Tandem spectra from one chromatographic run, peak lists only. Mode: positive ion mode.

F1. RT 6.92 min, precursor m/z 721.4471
721.447=100
719.433=61
184.071=23
423.201=17
533.348=16
718.462=15
227.123=15
718.422=13
703.430=13
95.087=12
303.184=11
391.202=11
547.369=11
165.085=11
93.070=10
125.098=10
291.196=9
321.203=9
515.341=8
535.318=8
245.137=8
417.318=8
189.112=7
179.117=7
211.094=7
353.226=7
351.250=7
579.359=7
285.170=7
633.428=7
533.301=7
165.131=7
197.049=7
205.121=7
393.218=7
249.112=6

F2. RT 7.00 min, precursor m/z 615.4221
615.422=100
497.380=10
243.180=8
215.145=7
317.215=7
319.150=7
147.116=6
179.108=6
396.363=6
108.093=6
303.157=6
613.398=6
135.048=5
164.048=5
133.105=5
287.046=5
256.117=5
318.172=5
213.118=5
317.169=5
410.310=5
141.089=5
161.112=5
241.166=5
107.083=5
194.056=5
205.088=5
101.026=5
175.154=5
218.134=5
366.705=5
171.100=4
226.166=4
368.213=4
545.324=4
95.050=4

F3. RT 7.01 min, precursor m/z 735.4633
735.464=100
733.450=45
184.071=24
227.124=22
547.358=18
732.457=14
661.402=13
397.210=12
275.202=10
714.418=10
211.094=9
333.178=9
719.481=9
437.216=9
717.458=9
259.164=8
403.357=8
141.096=8
731.443=8
145.103=8
433.210=8
465.237=8
267.115=8
609.412=8
179.110=7
357.245=7
525.370=7
594.335=7
125.100=7
151.150=7
230.046=7
228.131=7
154.130=7
175.103=7
309.137=7
319.232=7

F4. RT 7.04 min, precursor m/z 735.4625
735.463=100
733.457=40
732.431=32
547.362=20
149.132=18
211.094=17
717.447=16
227.125=16
732.472=15
189.110=13
95.050=12
125.093=11
548.373=10
311.293=9
548.292=8
563.363=8
231.062=8
546.340=8
137.095=8
679.455=8
549.289=7
107.087=7
161.130=7
245.139=7
153.056=7
291.159=7
323.190=7
439.229=7
509.378=7
615.464=7
109.060=7
504.301=7
680.448=7
199.121=6
203.103=6
315.196=6

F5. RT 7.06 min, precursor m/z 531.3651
233.115=100
531.365=96
277.215=93
278.219=79
235.133=76
529.275=55
319.224=45
236.133=43
187.117=37
321.242=36
440.332=32
173.102=30
348.150=30
94.076=29
213.079=29
123.041=28
234.119=28
486.315=28
109.066=27
187.139=25
257.215=25
281.186=25
139.112=24
149.130=24
227.128=24
243.128=24
259.049=24
153.133=23
217.195=23
313.286=23
338.237=23
398.218=23
465.337=23
516.349=23
133.102=22
155.143=22

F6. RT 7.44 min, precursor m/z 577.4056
577.407=100
575.391=22
95.087=15
263.166=15
301.171=14
159.118=12
151.077=11
227.127=11
264.167=11
239.249=10
265.141=9
292.184=9
531.362=9
264.076=9
285.172=9
107.086=9
160.121=9
183.113=9
284.156=9
433.259=9
543.282=9
211.101=8
238.166=8
313.277=8
195.096=8
232.123=8
323.240=8
450.304=8
80.952=8
109.106=8
181.102=8
197.119=8
215.143=8
323.119=8
369.158=8
96.088=8

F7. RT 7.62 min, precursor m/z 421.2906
421.291=100
187.148=11
235.165=10
185.132=9
212.129=8
99.080=8
109.127=7
111.124=7
177.099=7
110.067=7
179.175=7
131.088=7
153.105=7
291.170=7
91.077=7
82.073=6
311.234=6
97.102=6
159.117=6
269.188=6
321.167=6
339.292=6
121.070=6
195.124=6
245.159=6
155.068=6
203.185=6
363.220=6
275.264=5
133.082=5
223.148=4
419.344=4
405.355=4

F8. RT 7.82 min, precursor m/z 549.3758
549.374=100
547.359=37
133.107=12
263.159=9
227.127=9
145.101=9
235.095=9
221.145=8
99.046=8
81.071=8
245.135=8
491.363=8
139.107=7
281.149=7
151.011=7
184.178=7
277.146=7
403.257=7
485.365=7
95.083=7
247.087=7
282.122=7
531.409=7
184.070=7
195.139=7
365.167=7
414.378=7
479.246=7
109.066=7
149.130=7
261.143=7
150.136=6
246.149=6
271.172=6
295.155=6
431.315=6

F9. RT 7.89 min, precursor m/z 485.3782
485.380=100
175.074=6
109.100=6
95.088=5
147.117=4
313.272=4
483.378=4
96.092=4
239.129=4
190.098=4
464.524=4
149.132=4
176.101=4
177.131=4
163.109=4
181.088=4
121.065=3
153.085=3
224.140=3
267.273=3
440.381=3
483.347=3
147.081=3
209.119=3
293.219=3
453.354=3
319.216=2
231.094=2

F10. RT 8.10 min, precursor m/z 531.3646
531.364=100
529.380=10
309.278=7
343.306=6
418.215=6
387.244=6
249.108=5
211.055=5
367.148=5
417.216=5
528.394=5
107.086=5
163.114=5
165.121=5
249.148=5
137.095=4
405.311=4
90.096=4
97.066=4
347.139=4
474.267=4
111.043=4
173.136=4
337.236=4
473.394=4
489.387=4
117.072=4
145.106=4
151.043=4
173.099=4
263.156=4
327.299=4
209.112=4
273.264=4
314.214=4
359.326=4

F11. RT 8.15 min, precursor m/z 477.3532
477.354=100
475.344=18
161.100=11
171.015=9
97.068=7
121.098=7
91.053=7
221.115=7
125.098=6
219.100=6
221.228=6
277.103=6
123.114=6
133.107=6
202.162=6
153.054=6
211.941=6
139.110=6
307.107=6
235.123=4
249.141=4

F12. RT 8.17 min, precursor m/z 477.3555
477.354=100
475.334=10
109.100=6
177.094=6
195.095=5
149.096=4
180.099=4
137.006=4
142.106=4
209.193=4
318.073=4
95.039=4
133.104=4
219.189=4
261.184=4
425.330=4
143.108=3
251.049=3
193.082=3

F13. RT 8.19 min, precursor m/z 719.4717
719.470=100
717.488=24
531.364=14
437.210=10
211.094=8
361.186=7
532.372=5
716.484=5
125.098=4
239.240=4
391.247=4
509.380=4
108.093=4
139.113=4
427.270=4
237.150=4
436.250=4
483.370=3
227.123=3
333.173=3
634.587=3
189.106=3
252.128=3
184.072=3
461.265=3
123.118=3
437.162=3
375.217=3
505.342=3
212.096=3
221.108=3
438.221=3
495.357=3
547.386=3
507.359=3
133.099=3

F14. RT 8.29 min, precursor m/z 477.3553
477.354=100
362.194=7
109.066=6
305.132=6
193.085=6
306.134=4
111.085=4
249.070=4
83.049=4
119.086=4
229.192=4
418.258=4
211.095=4
177.131=4
190.123=3
250.940=3
475.424=3
249.114=3
475.342=3
413.275=3
363.182=3
420.246=2
361.187=2

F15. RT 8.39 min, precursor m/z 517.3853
261.145=100
517.382=31
262.149=15
515.365=10
235.128=7
113.060=4
145.099=4
133.102=3
135.122=3
263.157=3
111.079=3
77.044=3
469.305=2
323.333=2
95.134=2
140.079=2
324.326=2
95.050=2
202.051=2
261.107=2
296.304=2
124.088=2
191.112=2
261.010=2
261.226=2
179.146=2
211.185=2
151.091=2
181.166=2
209.123=2
226.909=2
261.059=2
424.332=2
189.093=2
207.104=2
109.065=2

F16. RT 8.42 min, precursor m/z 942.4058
207.105=100
147.047=88
133.087=80
163.079=74
251.130=71
119.054=63
89.060=61
177.113=40
103.021=32
239.095=31
295.156=29
189.096=29
167.055=27
225.045=27
159.101=24
299.059=24
115.077=22
191.074=22
300.058=21
533.375=21
252.135=21
233.121=21
249.149=18
148.051=18
355.072=18
479.361=18
208.105=17
939.639=17
131.070=17
425.251=17
117.037=16
165.054=16

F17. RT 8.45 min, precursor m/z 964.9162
133.086=100
119.053=70
147.047=70
163.077=70
533.381=63
207.104=59
177.110=48
534.381=48
89.060=47
251.132=40
961.639=39
239.094=28
115.075=27
225.044=24
299.063=24
964.912=24
962.648=23
145.070=22
87.045=21
233.120=20
962.588=19
175.097=18
164.080=18
457.334=17
469.277=16
210.103=16
148.047=15
309.275=15
167.059=15
451.345=15
295.153=14
503.329=14

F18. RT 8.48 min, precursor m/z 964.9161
133.086=100
147.046=72
207.105=66
189.094=46
119.053=45
163.079=44
251.130=42
533.378=42
89.061=39
167.054=29
239.094=28
962.658=27
961.662=26
159.102=21
145.068=21
165.063=21
177.112=20
191.070=19
233.120=18
240.094=17
534.388=17
429.372=17
252.139=17
208.107=16
225.043=16
300.062=16
961.607=15
477.358=15
205.129=15
194.125=14
87.047=13
309.277=13
161.095=13
120.053=13

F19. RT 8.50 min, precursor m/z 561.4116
561.410=100
559.395=63
305.167=19
279.154=18
277.142=16
303.158=15
249.111=14
545.381=11
133.106=10
207.107=10
515.319=10
473.361=9
111.080=9
310.309=9
302.143=9
141.087=9
270.243=9
559.337=9
261.191=8
301.140=8
475.371=8
184.070=8
214.117=8
284.273=8
124.081=8
476.394=8
95.085=8
217.165=8
259.173=8
301.098=8
341.136=8
376.336=8
407.316=8
263.145=7
307.189=7
183.100=7

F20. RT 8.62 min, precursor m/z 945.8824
945.882=100
944.382=80
207.103=25
119.053=21
133.085=20
251.132=16
943.650=15
147.049=13
163.078=11
239.096=9
89.059=8
145.068=8
149.044=8
189.094=8
942.665=7
165.071=6
177.111=6
148.050=6
167.053=6
103.020=5
225.043=5
943.401=5
351.209=4
395.215=4

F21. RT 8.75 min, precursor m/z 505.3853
505.385=100
503.373=6
457.273=6
95.070=3
173.099=3
145.108=3
189.131=3
488.775=3
195.067=3
201.143=3
231.174=3
203.077=3
209.121=3
179.138=3
181.083=3
255.222=3
183.141=3
119.078=2
159.115=2
502.363=2
503.268=2

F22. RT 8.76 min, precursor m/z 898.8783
207.104=100
119.052=88
133.085=76
163.077=74
147.047=58
283.263=47
177.111=42
251.129=37
89.061=30
167.053=24
239.095=24
299.063=20
159.101=19
189.095=19
165.060=17
131.069=17
225.043=17
895.644=17
221.085=16
355.073=15
145.069=14
895.581=14
896.634=14
411.366=14
269.244=14

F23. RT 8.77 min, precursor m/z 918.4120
133.086=100
147.047=86
207.105=77
119.052=75
163.079=70
189.093=45
177.112=40
89.060=39
251.130=34
225.044=30
239.095=28
145.068=23
167.055=22
165.058=19
915.638=18
299.061=16
208.107=15
916.630=15
121.031=15
149.045=14
164.079=14
240.095=14
134.091=14
115.075=13
191.073=13
221.083=13
252.133=12
295.157=12
469.282=11
355.070=11
159.102=10
223.064=10
249.150=10

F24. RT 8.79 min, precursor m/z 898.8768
119.053=100
207.106=95
147.048=85
133.086=82
163.078=71
239.095=35
167.054=33
251.131=29
177.112=28
295.155=27
145.068=27
189.094=26
225.043=25
89.061=22
208.105=20
355.071=20
283.263=20
252.132=19
299.063=18
895.609=18
425.254=18
221.139=17
115.074=15
221.085=15
896.643=13
896.724=13

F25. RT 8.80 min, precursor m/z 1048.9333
1048.934=100
1047.431=70
207.105=36
133.085=31
147.047=23
177.112=23
163.079=21
119.052=20
1045.946=18
251.130=17
167.055=13
189.094=12
89.060=11
299.062=11
1046.951=10
1046.455=10
239.093=9
221.138=8
233.121=8
115.074=8
1045.456=7
1046.725=7
145.069=7
252.129=7
159.104=7
120.056=6
191.077=5
535.392=5
277.144=5
295.158=5
240.097=5
471.266=4
148.050=4
557.418=4
208.107=4
175.098=4

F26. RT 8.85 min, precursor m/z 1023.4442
133.086=100
207.105=100
251.130=85
147.047=78
119.052=76
163.079=64
89.060=55
177.111=42
189.093=37
159.101=33
239.095=28
225.043=24
145.069=24
115.075=23
295.156=23
233.121=22
469.280=20
561.410=20
167.057=19
299.062=19
252.134=18
208.106=17
191.072=16
1023.437=15
221.138=14
165.060=14
1020.682=14
1019.694=13
485.359=13
425.251=13
282.051=12
359.029=12
148.050=12
205.127=12
355.068=12
234.122=12

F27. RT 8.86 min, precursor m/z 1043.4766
133.086=100
163.079=78
207.104=76
147.048=70
177.112=63
251.130=59
119.053=52
189.094=41
89.061=33
233.121=23
239.095=23
167.055=21
145.067=21
159.102=18
295.159=16
299.062=16
225.043=15
115.075=15
208.106=13
469.278=12
355.070=12
134.091=10
252.133=10
221.139=10
513.310=9
231.140=9
557.334=9
148.050=9
164.080=8
429.089=8
187.115=8
149.044=7
191.073=7
223.065=7
253.131=7
241.095=7

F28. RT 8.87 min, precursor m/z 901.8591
901.856=100
900.357=92
133.086=29
147.048=21
207.105=20
119.053=18
163.079=12
251.132=11
899.618=11
239.095=9
177.113=8
189.093=8
89.060=6
145.069=5
167.055=5
898.611=5
208.106=5
191.069=4
225.045=4
159.100=4
898.653=3
115.078=3

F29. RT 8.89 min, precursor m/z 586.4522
411.362=100
412.364=37
301.140=23
329.208=15
413.368=9
303.156=6
319.188=5
305.169=5
329.179=4
398.345=4
330.209=4
397.347=4
317.173=4
583.453=4
302.143=4
584.440=3
107.050=3
183.093=3
261.254=3
211.150=3
409.348=3
303.196=3
163.149=3
187.147=3
151.165=3
586.445=2
466.404=2
333.195=2
411.477=2
275.123=2
107.086=2
395.376=2
111.051=2
135.112=2
304.162=2
179.182=2

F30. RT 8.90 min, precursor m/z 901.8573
901.857=100
900.356=89
133.085=18
207.103=15
147.048=14
899.612=13
89.061=12
119.052=11
239.095=10
163.079=10
177.112=8
251.130=7
167.056=7
299.065=5
208.107=5
225.043=4
189.090=4
295.157=4
191.072=4
115.076=4
898.669=4
309.181=4

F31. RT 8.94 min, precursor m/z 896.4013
119.053=100
133.086=98
147.048=82
207.105=61
163.079=60
251.129=57
89.060=51
177.112=46
239.095=35
145.067=29
189.094=28
167.056=26
299.061=22
225.042=18
77.007=18
295.156=17
381.229=17
233.119=15
283.264=15
221.136=14
425.257=13
159.101=12
469.285=12
195.051=12
359.030=11
165.058=11
892.912=11
221.086=11
134.088=10
252.136=10

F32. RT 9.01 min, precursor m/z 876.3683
147.047=100
133.086=98
119.053=90
207.105=78
251.130=57
163.078=57
873.070=42
239.095=39
177.112=36
872.587=36
167.055=36
873.605=35
89.060=31
189.094=25
874.592=25
299.064=24
309.277=22
874.071=21
221.139=19
208.105=18
281.050=17
225.042=17
252.129=16
165.060=16
337.203=16
145.069=15
355.070=15
117.036=14
165.079=14

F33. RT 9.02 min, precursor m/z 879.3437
879.344=100
133.086=19
207.105=14
119.052=11
309.278=10
147.048=9
163.079=7
167.057=7
251.131=7
89.060=7
283.173=6
239.095=6
221.138=5
876.623=5
877.609=5
120.056=4
189.093=4
177.113=4
191.075=4
208.106=3
301.059=3
117.093=3
240.098=3
145.070=3
166.090=3

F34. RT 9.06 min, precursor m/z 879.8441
879.843=100
878.344=77
147.047=16
163.078=15
133.087=13
207.105=13
119.053=11
177.113=9
89.061=9
167.055=7
239.094=6
251.134=5
189.093=5
299.059=5
877.631=4
134.090=4
240.096=4
878.245=4
221.138=3
168.055=3

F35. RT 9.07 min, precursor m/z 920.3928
207.104=100
133.086=89
119.053=85
147.047=82
163.080=71
177.112=68
917.640=51
167.054=39
251.131=39
89.061=36
239.093=34
225.041=32
189.095=31
918.645=29
299.061=26
249.152=23
191.073=22
117.093=19
121.034=19
221.141=19
165.058=18
209.102=17
916.673=17
293.179=16
283.262=16
164.082=15
519.388=15
309.281=15
633.438=15
179.103=14
917.122=14

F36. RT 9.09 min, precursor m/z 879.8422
879.842=100
878.341=83
133.086=16
163.078=14
119.052=12
147.048=12
207.104=9
251.131=8
239.094=7
221.135=6
89.060=6
167.054=5
177.111=5
145.068=5
877.628=5
149.044=5
165.055=4
309.275=3
225.042=3
189.092=3
209.101=3
876.575=3

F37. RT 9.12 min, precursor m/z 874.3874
207.103=100
119.053=99
147.047=91
133.086=82
163.078=69
177.111=62
239.094=51
251.131=41
89.060=39
871.618=34
167.055=30
872.581=30
872.720=25
225.042=23
191.072=23
233.121=22
425.253=21
145.068=20
189.093=20
120.055=18
872.382=18
295.158=17
165.058=14
300.060=14
299.061=14
221.083=13
429.087=13
159.101=13
872.050=12

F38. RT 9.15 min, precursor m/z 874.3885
207.105=100
147.047=87
119.052=84
133.086=80
163.079=77
89.060=58
251.130=42
239.096=42
177.112=31
871.614=29
189.094=27
299.062=26
167.055=24
872.607=22
872.389=19
165.057=19
103.022=17
145.066=15
208.109=15
872.052=14
221.080=13
149.045=13
872.589=12
252.134=12
381.231=12
872.726=12
209.103=12
225.046=11

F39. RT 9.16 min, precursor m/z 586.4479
305.172=100
301.177=55
331.186=23
329.212=20
303.156=18
586.455=18
277.183=14
243.137=13
163.072=13
209.117=13
333.205=12
167.106=12
139.077=11
125.137=10
153.081=10
395.370=10
301.112=9
332.189=9
347.184=9
347.222=9
151.074=9
275.128=9
200.134=8
211.145=8
151.115=8
306.174=8
365.167=8
87.986=8
149.127=8
219.136=8
263.164=8
311.261=8
332.227=8
422.267=8
538.307=8
583.371=8

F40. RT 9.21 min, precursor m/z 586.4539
301.177=100
305.173=41
302.180=35
209.112=32
331.186=17
586.452=17
121.099=15
111.081=13
303.191=13
191.112=12
306.181=12
167.108=12
97.106=11
413.374=11
151.105=10
583.459=10
91.057=10
177.163=10
275.168=10
119.087=9
584.451=9
150.138=9
260.098=9
283.226=9
123.041=9
170.102=9
189.113=9
267.233=9
109.066=8
149.098=8
273.113=8
300.153=8
309.277=8
331.214=8
583.390=8
126.090=8

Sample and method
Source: Homo sapiens
Instrument: maXis
Study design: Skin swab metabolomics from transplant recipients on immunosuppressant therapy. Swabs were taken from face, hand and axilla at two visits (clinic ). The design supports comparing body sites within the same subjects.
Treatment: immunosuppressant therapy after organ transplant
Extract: methanol 100%
Material: face skin swab
Clinical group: transplant recipients, chronic illness
Method: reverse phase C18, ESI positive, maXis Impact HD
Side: Left
Time: lab visit
Title: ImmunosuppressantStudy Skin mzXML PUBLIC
